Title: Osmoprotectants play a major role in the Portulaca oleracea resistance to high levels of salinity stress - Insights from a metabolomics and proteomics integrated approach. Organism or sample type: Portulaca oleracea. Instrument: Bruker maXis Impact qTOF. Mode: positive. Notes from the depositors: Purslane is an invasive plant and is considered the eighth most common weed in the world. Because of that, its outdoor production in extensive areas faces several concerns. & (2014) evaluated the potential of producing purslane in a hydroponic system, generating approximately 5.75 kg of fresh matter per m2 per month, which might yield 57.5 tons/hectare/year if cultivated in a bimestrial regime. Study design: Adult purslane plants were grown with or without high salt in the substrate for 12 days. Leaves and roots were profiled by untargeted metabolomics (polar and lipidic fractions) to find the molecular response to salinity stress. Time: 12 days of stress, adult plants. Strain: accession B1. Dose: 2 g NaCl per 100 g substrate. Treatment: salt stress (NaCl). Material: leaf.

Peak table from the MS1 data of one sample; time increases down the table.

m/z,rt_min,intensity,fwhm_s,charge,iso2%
967.065,0.08,1.4e3,3,-,-
565.566,0.08,1.3e3,3,-,-
948.025,0.08,1.3e3,3,-,-
290.181,0.08,1.2e3,3,-,-
443.423,0.08,1.0e3,3,-,-
458.348,0.09,1.5e3,2,-,-
407.336,0.09,1.4e3,3,-,-
296.261,0.09,1.4e3,2,-,-
1048.824,0.09,1.2e3,2,-,-
328.208,0.09,1.1e3,3,-,-
644.008,0.09,1.0e3,4,-,-
1293.954,0.09,8.8e2,2,-,-
424.368,0.09,1.5e3,2,-,-
468.390,0.09,1.1e3,5,-,-
612.642,0.09,1.0e3,2,-,-
487.450,0.10,1.3e3,3,-,-
302.171,0.10,1.3e3,2,-,-
760.822,0.10,1.2e3,2,-,-
935.643,0.11,1.4e3,3,-,-
748.035,0.11,1.3e3,3,-,-
824.770,0.11,1.3e3,4,-,-
628.375,0.11,1.3e3,4,-,-
943.989,0.11,9.3e2,10,-,-
1221.774,0.12,1.1e3,2,-,-
496.420,0.13,7.6e2,6,-,-
560.871,0.14,1.4e3,2,-,-
410.788,0.15,1.0e3,2,-,-
531.851,0.16,1.1e3,5,-,-
867.619,0.16,7.4e2,6,-,-
513.841,0.17,1.1e3,6,-,-
485.811,0.17,9.8e2,7,-,-
306.142,0.19,1.1e3,23,-,-
300.898,0.19,8.5e2,7,-,-
693.494,0.19,7.2e2,3,-,-
810.080,0.21,8.2e2,7,-,-
868.118,0.21,7.5e2,3,-,-
642.804,0.24,8.2e2,7,-,-
345.133,0.25,9.9e2,4,-,-
700.841,0.25,8.5e2,8,3,-
509.848,0.27,8.2e2,10,-,-
297.243,0.27,7.6e2,6,-,-
324.153,0.28,8.0e2,10,-,-
897.140,0.29,8.6e2,10,-,-
362.865,0.29,7.8e2,7,-,-
393.296,0.30,1.2e3,26,-,-
955.183,0.32,8.5e2,6,-,-
839.099,0.33,9.2e2,8,-,-
431.241,0.34,1.0e3,24,-,-
295.921,0.34,7.6e2,7,-,-
468.390,0.35,9.4e2,8,-,-
461.362,0.36,9.2e2,8,-,-
470.332,0.37,1.3e3,44,-,-
983.701,0.37,8.2e2,6,-,-
360.321,0.37,8.0e2,5,-,-
371.228,0.38,7.4e2,13,-,-
438.378,0.39,9.9e2,16,-,-
725.562,0.39,7.5e2,11,-,-
331.923,0.40,1.1e3,18,-,-
353.266,0.40,8.8e2,16,-,-
896.640,0.40,7.3e2,5,-,-
809.575,0.41,9.8e2,7,-,-
300.896,0.42,9.4e2,13,-,-
780.555,0.42,9.2e2,8,-,-
867.619,0.44,7.8e2,5,-,-
345.137,0.46,1.0e3,2,-,-
295.922,0.47,7.5e2,3,-,-
896.640,0.48,8.6e2,11,2,-
378.900,0.49,1.2e3,34,-,-
289.250,0.51,7.6e2,10,-,-
758.883,0.52,9.4e2,5,-,-
486.305,0.52,8.7e2,30,-,-
372.884,0.52,8.4e2,5,-,-
440.870,0.54,7.6e2,7,-,-
299.873,0.54,1.3e3,3,-,-
340.259,0.54,8.9e2,4,-,-
317.280,0.54,8.0e2,6,-,-
345.142,0.55,1.5e3,5,-,-
468.391,0.58,1.2e3,4,-,-
315.156,0.58,9.3e2,8,-,-
287.236,0.60,8.3e2,5,-,-
297.878,0.61,1.5e3,39,-,-
353.265,0.63,1.1e3,6,-,-
306.894,0.63,8.7e2,18,-,-
838.600,0.64,8.1e2,4,-,-
720.189,0.65,9.6e2,6,-,-
308.193,0.65,8.4e2,22,-,-
372.884,0.66,7.9e2,10,-,-
305.017,0.66,7.6e2,2,-,-
693.495,0.66,7.5e2,4,-,-
295.921,0.67,1.1e3,20,-,-
352.944,0.67,7.4e2,5,-,-
372.318,0.69,9.3e2,11,-,-
925.661,0.69,9.2e2,13,-,-
333.048,0.69,7.6e2,3,-,-
868.121,0.69,7.5e2,12,-,-
317.282,0.69,8.3e2,3,-,-
461.363,0.70,7.3e2,9,-,-
455.313,0.70,7.2e2,7,-,-
490.860,0.71,1.2e3,21,-,-
291.268,0.71,9.0e2,12,-,-
